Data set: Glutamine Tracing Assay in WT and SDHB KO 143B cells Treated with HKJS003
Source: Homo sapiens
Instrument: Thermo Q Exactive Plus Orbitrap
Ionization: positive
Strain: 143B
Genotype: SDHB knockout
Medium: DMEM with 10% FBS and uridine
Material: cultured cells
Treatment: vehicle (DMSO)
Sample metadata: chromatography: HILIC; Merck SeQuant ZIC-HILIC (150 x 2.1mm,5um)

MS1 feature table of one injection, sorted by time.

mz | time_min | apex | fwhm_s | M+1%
351.069 | 7.86 | 1.7e5 | 6 | -
308.115 | 7.86 | 1.7e5 | 9 | -
436.084 | 7.86 | 1.5e5 | 9 | -
180.062 | 7.86 | 1.2e5 | 13 | -
261.093 | 7.86 | 1.2e5 | 7 | -
216.008 | 7.86 | 1.1e5 | 9 | -
295.044 | 7.86 | 1.0e5 | 10 | -
179.037 | 7.86 | 8.8e4 | 6 | -
253.013 | 7.86 | 8.8e4 | 6 | -
212.064 | 7.86 | 8.6e4 | 10 | -
173.041 | 7.86 | 8.6e4 | 10 | -
217.067 | 7.86 | 7.7e4 | 10 | -
373.208 | 7.86 | 7.6e4 | 7 | -
416.097 | 7.86 | 6.5e4 | 6 | -
199.015 | 7.86 | 6.3e4 | 9 | -
177.087 | 7.86 | 4.1e4 | 6 | -
163.112 | 7.86 | 3.8e4 | 23 | -
161.092 | 7.88 | 2.6e5 | 13 | -
401.214 | 7.88 | 2.1e5 | 10 | -
98.061 | 7.88 | 2.1e5 | 11 | -
159.149 | 7.88 | 1.8e5 | 89 | -
112.112 | 7.88 | 1.7e5 | 65 | -
317.025 | 7.88 | 1.6e5 | 9 | -
194.085 | 7.88 | 1.6e5 | 26 | -
139.988 | 7.88 | 1.4e5 | 14 | -
193.095 | 7.88 | 1.1e5 | 10 | -
310.176 | 7.88 | 1.1e5 | 9 | -
317.182 | 7.88 | 9.2e4 | 9 | -
228.171 | 7.88 | 8.9e4 | 9 | -
152.071 | 7.88 | 7.7e4 | 6 | -
328.114 | 7.88 | 7.2e4 | 7 | -
211.200 | 7.88 | 7.1e4 | 14 | -
430.230 | 7.88 | 7.0e4 | 9 | -
140.107 | 7.88 | 6.9e4 | 58 | -
328.150 | 7.88 | 6.4e4 | 9 | -
158.165 | 7.88 | 6.4e4 | 13 | -
119.086 | 7.88 | 5.0e4 | 59 | -
130.123 | 7.88 | 4.3e4 | 52 | -
219.134 | 7.90 | 2.5e5 | 9 | -
157.074 | 7.90 | 2.2e5 | 11 | -
309.129 | 7.90 | 2.2e5 | 7 | -
574.128 | 7.90 | 1.4e5 | 7 | -
143.082 | 7.90 | 1.3e5 | 13 | -
666.133 | 7.90 | 1.1e5 | 9 | -
115.087 | 7.90 | 9.9e4 | 17 | -
206.991 | 7.90 | 9.7e4 | 10 | -
89.108 | 7.90 | 9.6e4 | 11 | -
128.107 | 7.90 | 7.3e4 | 65 | -
306.062 | 7.90 | 7.1e4 | 6 | -
468.141 | 7.93 | 3.7e5 | 9 | -
178.059 | 7.93 | 2.9e5 | 7 | -
399.138 | 7.93 | 2.2e5 | 7 | -
146.980 | 7.93 | 1.9e5 | 19 | -
138.066 | 7.93 | 1.8e5 | 10 | -
157.989 | 7.93 | 1.3e5 | 13 | -
143.154 | 7.93 | 1.3e5 | 24 | -
139.018 | 7.93 | 1.2e5 | 16 | -
540.178 | 7.93 | 1.2e5 | 6 | -
114.055 | 7.93 | 9.2e4 | 24 | -
421.132 | 7.95 | 2.5e5 | 9 | -
338.051 | 7.95 | 1.8e5 | 6 | -
114.111 | 7.95 | 1.6e5 | 100 | -
93.045 | 7.95 | 1.5e5 | 9 | -
385.154 | 7.95 | 1.5e5 | 7 | -
369.225 | 7.95 | 1.3e5 | 9 | -
73.085 | 7.95 | 9.9e4 | 13 | -
284.080 | 7.97 | 2.4e5 | 11 | -
595.154 | 7.97 | 2.1e5 | 7 | -
156.991 | 7.97 | 1.9e5 | 14 | -
98.985 | 7.97 | 1.5e5 | 6 | -
118.123 | 7.97 | 1.4e5 | 17 | -
120.081 | 7.97 | 1.3e5 | 13 | -
416.374 | 7.97 | 1.3e5 | 16 | -
154.059 | 7.97 | 1.2e5 | 9 | -
165.051 | 7.97 | 9.1e4 | 19 | -
144.065 | 8.00 | 1.1e5 | 16 | -
537.696 | 8.02 | 4.3e5 | 9 | -
258.141 | 8.02 | 3.9e5 | 16 | -
132.088 | 8.02 | 1.7e5 | 7 | -
783.300 | 8.05 | 3.0e5 | 9 | -
534.186 | 8.05 | 2.2e5 | 7 | -
203.223 | 8.05 | 2.1e5 | 24 | -
98.983 | 8.05 | 2.1e5 | 17 | -
71.072 | 8.05 | 1.5e5 | 11 | -
102.128 | 8.07 | 3.5e5 | 142 | -
98.984 | 8.07 | 3.2e5 | 9 | -
142.086 | 8.07 | 2.5e5 | 13 | -
71.073 | 8.07 | 2.4e5 | 7 | -
545.182 | 8.07 | 2.2e5 | 11 | -
646.282 | 8.07 | 2.0e5 | 7 | -
398.647 | 8.07 | 1.9e5 | 9 | -
372.319 | 8.07 | 1.3e5 | 17 | -
530.191 | 8.09 | 2.2e5 | 11 | -
522.203 | 8.09 | 1.7e5 | 10 | -
240.100 | 8.09 | 1.6e5 | 13 | -
469.198 | 8.12 | 4.0e5 | 20 | -
140.011 | 8.12 | 2.4e5 | 11 | -
111.056 | 8.12 | 2.3e5 | 26 | -
167.154 | 8.12 | 2.3e5 | 17 | -
110.060 | 8.12 | 2.0e5 | 9 | -
662.210 | 8.14 | 3.2e5 | 10 | -
166.027 | 8.14 | 2.6e5 | 13 | -
184.181 | 8.14 | 2.5e5 | 31 | -
445.163 | 8.14 | 2.4e5 | 16 | -
348.070 | 8.16 | 3.8e5 | 14 | -
112.087 | 8.19 | 2.3e5 | 31 | -
338.122 | 8.21 | 1.6e5 | 7 | -
152.093 | 8.23 | 4.6e5 | 16 | -
229.118 | 8.26 | 3.5e5 | 10 | -
89.059 | 8.26 | 3.4e5 | 13 | -
529.131 | 8.26 | 2.7e5 | 8 | -
87.049 | 8.28 | 4.4e5 | 16 | -
73.790 | 8.28 | 3.3e5 | 10 | -
106.075 | 8.31 | 4.2e5 | 14 | -
158.096 | 8.31 | 3.9e5 | 18 | -
162.080 | 8.31 | 2.6e5 | 16 | -
90.063 | 8.33 | 4.6e5 | 11 | -
152.087 | 8.33 | 4.2e5 | 14 | -
112.071 | 8.33 | 3.6e5 | 13 | -
217.083 | 8.33 | 3.2e5 | 17 | -
75.057 | 8.33 | 2.0e5 | 10 | -
129.139 | 8.35 | 3.5e5 | 31 | -
73.790 | 8.35 | 2.6e5 | 6 | -
686.098 | 8.38 | 3.7e5 | 14 | -
135.055 | 8.38 | 3.1e5 | 11 | -
98.097 | 8.38 | 2.9e5 | 33 | -
175.066 | 8.38 | 2.8e5 | 8 | -
365.175 | 8.38 | 2.7e5 | 16 | -
190.119 | 8.38 | 2.4e5 | 7 | -
138.071 | 8.40 | 3.8e5 | 9 | -
101.108 | 8.40 | 3.4e5 | 34 | -
329.137 | 8.40 | 2.7e5 | 18 | -
154.150 | 8.40 | 2.5e5 | 8 | -
286.151 | 8.40 | 2.0e5 | 10 | -
269.211 | 8.40 | 1.4e5 | 10 | -
192.043 | 8.42 | 3.8e5 | 18 | -
169.986 | 8.42 | 2.3e5 | 8 | -
91.071 | 8.42 | 2.3e5 | 16 | -
232.065 | 8.42 | 2.0e5 | 8 | -
185.165 | 8.42 | 1.3e5 | 17 | -
272.172 | 8.45 | 4.7e5 | 37 | -
158.046 | 8.45 | 4.3e5 | 14 | -
246.181 | 8.45 | 4.3e5 | 10 | -
250.051 | 8.45 | 3.3e5 | 7 | -
139.068 | 8.45 | 3.1e5 | 11 | -
365.106 | 8.45 | 2.2e5 | 4 | -
118.123 | 8.45 | 1.3e5 | 18 | -
191.068 | 8.47 | 2.5e5 | 7 | -
217.070 | 8.47 | 2.5e5 | 7 | -
178.074 | 8.47 | 2.1e5 | 6 | -
212.053 | 8.47 | 2.0e5 | 9 | -
218.067 | 8.47 | 1.5e5 | 7 | -
117.066 | 8.47 | 1.5e5 | 11 | -
258.145 | 8.47 | 1.3e5 | 7 | -
121.088 | 8.47 | 1.2e5 | 48 | -
240.146 | 8.47 | 1.1e5 | 7 | -
225.131 | 8.49 | 1.4e5 | 23 | -
74.095 | 8.49 | 1.4e5 | 9 | -
157.989 | 8.49 | 1.3e5 | 18 | -
99.056 | 8.49 | 1.3e5 | 14 | -
204.134 | 8.49 | 1.3e5 | 14 | -
357.072 | 8.49 | 1.2e5 | 9 | -
134.045 | 8.49 | 1.0e5 | 9 | -
183.149 | 8.49 | 9.7e4 | 14 | -
109.095 | 8.49 | 7.1e4 | 10 | -
267.098 | 8.52 | 1.6e5 | 10 | -
298.957 | 8.52 | 1.3e5 | 17 | -
156.991 | 8.52 | 1.3e5 | 16 | -
301.187 | 8.52 | 1.1e5 | 13 | -
133.105 | 8.52 | 1.1e5 | 10 | -
199.015 | 8.52 | 8.7e4 | 11 | -
114.128 | 8.52 | 7.0e4 | 11 | -
276.156 | 8.54 | 1.4e5 | 11 | -
72.045 | 8.54 | 1.2e5 | 16 | -
665.151 | 8.54 | 9.6e4 | 7 | -
151.035 | 8.54 | 9.1e4 | 9 | -
284.197 | 8.54 | 7.8e4 | 10 | -
245.169 | 8.54 | 7.3e4 | 7 | -
106.053 | 8.54 | 6.4e4 | 7 | -
152.071 | 8.54 | 5.2e4 | 7 | -
153.071 | 8.57 | 3.1e5 | 7 | -
202.180 | 8.57 | 1.7e5 | 23 | -
642.174 | 8.57 | 1.4e5 | 13 | -
129.103 | 8.57 | 1.3e5 | 21 | -
332.080 | 8.57 | 1.2e5 | 13 | -
129.068 | 8.57 | 1.1e5 | 6 | -
637.157 | 8.57 | 8.9e4 | 7 | -
120.045 | 8.57 | 7.7e4 | 9 | -
97.992 | 8.57 | 5.6e4 | 7 | -
391.084 | 8.57 | 5.3e4 | 6 | -
621.189 | 8.59 | 3.4e5 | 11 | 48
157.170 | 8.59 | 2.6e5 | 41 | -
146.980 | 8.59 | 2.2e5 | 30 | -
643.172 | 8.59 | 1.8e5 | 11 | -
163.054 | 8.59 | 1.2e5 | 16 | -
76.021 | 8.59 | 1.1e5 | 14 | -
416.374 | 8.59 | 1.1e5 | 14 | -
76.020 | 8.59 | 9.3e4 | 16 | -
156.150 | 8.59 | 6.8e4 | 9 | -
428.275 | 8.59 | 6.0e4 | 9 | -
162.022 | 8.61 | 4.0e5 | 10 | -
87.045 | 8.61 | 3.6e5 | 13 | -
132.056 | 8.61 | 3.6e5 | 9 | -
626.206 | 8.61 | 2.4e5 | 10 | 45
155.081 | 8.61 | 2.3e5 | 7 | -
76.022 | 8.61 | 2.2e5 | 10 | -
112.095 | 8.61 | 1.5e5 | 13 | -
296.082 | 8.61 | 9.1e4 | 9 | -
288.075 | 8.61 | 8.7e4 | 9 | -
148.097 | 8.61 | 7.6e4 | 11 | -
120.102 | 8.61 | 4.2e4 | 9 | -
95.061 | 8.64 | 4.4e5 | 44 | -
620.192 | 8.64 | 4.2e5 | 11 | -
100.076 | 8.64 | 4.0e5 | 13 | -
233.059 | 8.64 | 3.8e5 | 11 | -
100.022 | 8.64 | 3.7e5 | 11 | -
101.060 | 8.64 | 3.1e5 | 11 | -
238.076 | 8.64 | 2.9e5 | 9 | -
334.079 | 8.64 | 2.9e5 | 16 | -
615.175 | 8.64 | 2.7e5 | 9 | -
519.179 | 8.64 | 2.3e5 | 10 | -
337.084 | 8.64 | 1.9e5 | 13 | -
88.040 | 8.64 | 1.8e5 | 14 | -
616.175 | 8.64 | 1.8e5 | 9 | -
239.073 | 8.64 | 1.7e5 | 11 | -
130.087 | 8.64 | 1.5e5 | 17 | -
524.196 | 8.64 | 1.5e5 | 11 | -
349.057 | 8.64 | 1.4e5 | 14 | -
625.208 | 8.64 | 1.4e5 | 11 | -
350.054 | 8.64 | 1.3e5 | 9 | -
618.184 | 8.64 | 1.1e5 | 9 | -
119.084 | 8.64 | 1.0e5 | 17 | -
128.144 | 8.64 | 1.0e5 | 20 | -
249.073 | 8.64 | 9.7e4 | 9 | -
77.022 | 8.64 | 9.1e4 | 9 | -
198.089 | 8.64 | 9.0e4 | 10 | -
122.085 | 8.64 | 8.6e4 | 14 | -
78.276 | 8.64 | 7.6e4 | 7 | -
228.171 | 8.64 | 6.3e4 | 13 | -
338.182 | 8.64 | 4.6e4 | 6 | -
352.061 | 8.66 | 4.2e5 | 14 | 28
182.165 | 8.66 | 3.3e5 | 251 | -
157.074 | 8.66 | 2.8e5 | 35 | -
128.071 | 8.66 | 1.6e5 | 26 | -
91.030 | 8.66 | 1.1e5 | 27 | -
131.050 | 8.66 | 1.1e5 | 6 | -
391.194 | 8.66 | 1.0e5 | 6 | -
89.108 | 8.66 | 1.0e5 | 21 | -
290.081 | 8.66 | 9.8e4 | 9 | -
175.071 | 8.66 | 9.2e4 | 7 | -
245.059 | 8.66 | 9.2e4 | 9 | -
525.193 | 8.66 | 8.9e4 | 9 | -
291.064 | 8.66 | 8.4e4 | 7 | -
142.086 | 8.66 | 8.4e4 | 13 | -
333.177 | 8.68 | 3.2e5 | 10 | -
154.069 | 8.68 | 2.8e5 | 11 | -
93.045 | 8.68 | 2.4e5 | 14 | -
242.077 | 8.68 | 2.2e5 | 10 | -
107.047 | 8.68 | 2.1e5 | 14 | -
105.065 | 8.68 | 1.7e5 | 6 | -
372.319 | 8.68 | 1.3e5 | 26 | -
124.076 | 8.68 | 1.0e5 | 10 | -
73.085 | 8.68 | 9.3e4 | 18 | -
153.016 | 8.68 | 9.1e4 | 7 | -
136.087 | 8.68 | 8.4e4 | 11 | -
359.193 | 8.68 | 6.8e4 | 7 | -
172.074 | 8.71 | 4.2e5 | 13 | -
198.053 | 8.71 | 3.9e5 | 11 | -
103.059 | 8.71 | 3.8e5 | 10 | -
175.084 | 8.71 | 3.5e5 | 13 | -
137.071 | 8.71 | 3.2e5 | 16 | -
347.044 | 8.71 | 1.9e5 | 16 | -
252.108 | 8.71 | 1.5e5 | 7 | -
76.076 | 8.71 | 1.3e5 | 11 | -
171.145 | 8.71 | 9.8e4 | 7 | -
250.093 | 8.73 | 4.4e5 | 8 | -
70.066 | 8.73 | 2.9e5 | 11 | -
340.028 | 8.73 | 2.8e5 | 6 | -
263.054 | 8.73 | 2.7e5 | 17 | -
129.085 | 8.73 | 2.4e5 | 8 | -
80.050 | 8.73 | 2.0e5 | 16 | -
167.154 | 8.73 | 1.8e5 | 24 | -
200.184 | 8.73 | 1.6e5 | 8 | -
513.139 | 8.75 | 4.4e5 | 7 | -
518.156 | 8.75 | 4.0e5 | 6 | -
118.061 | 8.75 | 3.7e5 | 10 | -
104.056 | 8.75 | 2.8e5 | 11 | -
82.052 | 8.75 | 2.5e5 | 11 | -
298.097 | 8.75 | 2.3e5 | 14 | -
179.126 | 8.75 | 1.8e5 | 21 | -
115.087 | 8.78 | 3.2e5 | 16 | -
156.042 | 8.78 | 3.2e5 | 13 | -
491.157 | 8.78 | 2.9e5 | 11 | -
421.111 | 8.78 | 2.8e5 | 7 | -
496.174 | 8.78 | 2.2e5 | 7 | -
399.130 | 8.80 | 4.6e5 | 8 | -
443.135 | 8.80 | 1.5e5 | 6 | -
284.033 | 8.80 | 1.5e5 | 7 | -
228.232 | 8.80 | 1.5e5 | 24 | -
359.169 | 8.82 | 1.4e5 | 11 | -
592.162 | 8.85 | 4.3e5 | 10 | -
381.151 | 8.85 | 2.2e5 | 16 | -
97.108 | 8.85 | 1.0e5 | 6 | -
378.124 | 8.87 | 3.9e5 | 13 | -
91.784 | 8.87 | 2.8e5 | 16 | -
167.154 | 8.87 | 2.1e5 | 243 | -
135.042 | 8.87 | 1.6e5 | 11 | -
297.588 | 8.87 | 1.2e5 | 13 | -
578.228 | 8.90 | 4.5e5 | 10 | -
469.658 | 8.90 | 2.0e5 | 10 | -
395.599 | 8.90 | 1.6e5 | 11 | -
87.100 | 8.90 | 1.3e5 | 20 | -
370.147 | 8.92 | 2.7e5 | 13 | -
184.042 | 8.94 | 4.0e5 | 17 | -
304.187 | 8.94 | 4.0e5 | 10 | -
561.195 | 8.94 | 3.0e5 | 9 | -
138.058 | 8.94 | 2.5e5 | 11 | -
405.095 | 8.94 | 2.2e5 | 13 | -
134.045 | 8.94 | 2.2e5 | 16 | -
652.729 | 8.94 | 2.2e5 | 6 | -
184.035 | 8.94 | 2.0e5 | 14 | -
265.080 | 8.94 | 1.6e5 | 14 | -
105.045 | 8.94 | 1.2e5 | 14 | -
428.109 | 8.97 | 4.5e5 | 17 | -
92.037 | 9.01 | 2.2e5 | 227 | -
813.137 | 9.04 | 2.5e5 | 6 | -
974.219 | 9.04 | 2.0e5 | 7 | -
184.120 | 9.04 | 1.4e5 | 7 | -
431.028 | 9.04 | 1.3e5 | 11 | -
79.042 | 9.04 | 1.1e5 | 19 | -
264.054 | 9.04 | 1.1e5 | 17 | -
123.056 | 9.06 | 4.1e5 | 20 | -
263.049 | 9.06 | 1.9e5 | 16 | -
153.091 | 9.09 | 1.2e5 | 17 | -
820.126 | 9.09 | 1.1e5 | 10 | -
139.052 | 9.11 | 4.4e5 | 4 | 12
97.029 | 9.11 | 2.2e5 | 7 | -
264.047 | 9.11 | 2.0e5 | 17 | -
213.040 | 9.11 | 1.2e5 | 10 | -
234.025 | 9.11 | 9.8e4 | 11 | -
82.066 | 9.11 | 6.1e4 | 20 | -
145.097 | 9.11 | 4.5e4 | 43 | -
98.985 | 9.13 | 3.6e5 | 6 | -
387.153 | 9.13 | 2.1e5 | 14 | -
588.075 | 9.13 | 1.6e5 | 13 | -
423.079 | 9.13 | 1.4e5 | 6 | -
572.068 | 9.13 | 1.4e5 | 11 | -
289.144 | 9.13 | 1.2e5 | 23 | -
426.991 | 9.13 | 9.6e4 | 19 | -
289.977 | 9.13 | 8.9e4 | 11 | -
228.171 | 9.13 | 8.3e4 | 48 | -
186.123 | 9.13 | 7.5e4 | 16 | -
86.052 | 9.13 | 5.3e4 | 17 | -
85.042 | 9.13 | 5.0e4 | 9 | -
154.097 | 9.13 | 4.5e4 | 17 | -
819.124 | 9.16 | 2.9e5 | 10 | -
184.099 | 9.16 | 2.6e5 | 16 | -
109.029 | 9.16 | 2.3e5 | 11 | -
616.045 | 9.16 | 1.9e5 | 9 | -
251.127 | 9.16 | 1.8e5 | 14 | -
415.122 | 9.16 | 1.5e5 | 7 | -
120.081 | 9.16 | 1.5e5 | 14 | -
216.014 | 9.16 | 9.5e4 | 14 | -
316.056 | 9.16 | 9.3e4 | 11 | -
325.043 | 9.16 | 7.7e4 | 19 | -
192.033 | 9.16 | 7.0e4 | 7 | -
438.379 | 9.16 | 6.9e4 | 46 | -
99.044 | 9.16 | 6.2e4 | 13 | -
74.092 | 9.16 | 5.7e4 | 10 | -
97.029 | 9.18 | 3.5e5 | 9 | -
132.077 | 9.18 | 3.2e5 | 13 | -
127.039 | 9.18 | 2.4e5 | 10 | -
169.063 | 9.18 | 1.6e5 | 10 | -
256.144 | 9.18 | 1.3e5 | 14 | -
97.042 | 9.18 | 1.1e5 | 7 | -
255.147 | 9.18 | 8.0e4 | 11 | -
415.174 | 9.18 | 7.4e4 | 7 | -
81.034 | 9.18 | 7.4e4 | 13 | -
113.048 | 9.18 | 6.9e4 | 11 | -
76.040 | 9.18 | 6.4e4 | 11 | -
112.051 | 9.18 | 5.6e4 | 24 | -
245.113 | 9.20 | 4.4e5 | 13 | 15
98.060 | 9.20 | 4.4e5 | 13 | -
809.011 | 9.20 | 2.5e5 | 11 | 23
145.063 | 9.20 | 2.5e5 | 11 | -
108.045 | 9.20 | 2.2e5 | 11 | -
250.130 | 9.20 | 2.0e5 | 10 | -
631.073 | 9.20 | 1.8e5 | 20 | -
325.056 | 9.20 | 1.8e5 | 10 | -
757.089 | 9.20 | 1.6e5 | 10 | -
211.200 | 9.20 | 1.1e5 | 95 | -
140.071 | 9.20 | 9.9e4 | 20 | -
324.059 | 9.20 | 8.8e4 | 11 | -
646.044 | 9.20 | 8.5e4 | 16 | -
127.052 | 9.20 | 8.2e4 | 10 | -
214.099 | 9.20 | 8.0e4 | 19 | -
170.058 | 9.20 | 5.9e4 | 19 | -
132.056 | 9.20 | 5.1e4 | 46 | -
106.087 | 9.20 | 4.7e4 | 25 | -
260.053 | 9.23 | 1.7e5 | 11 | -
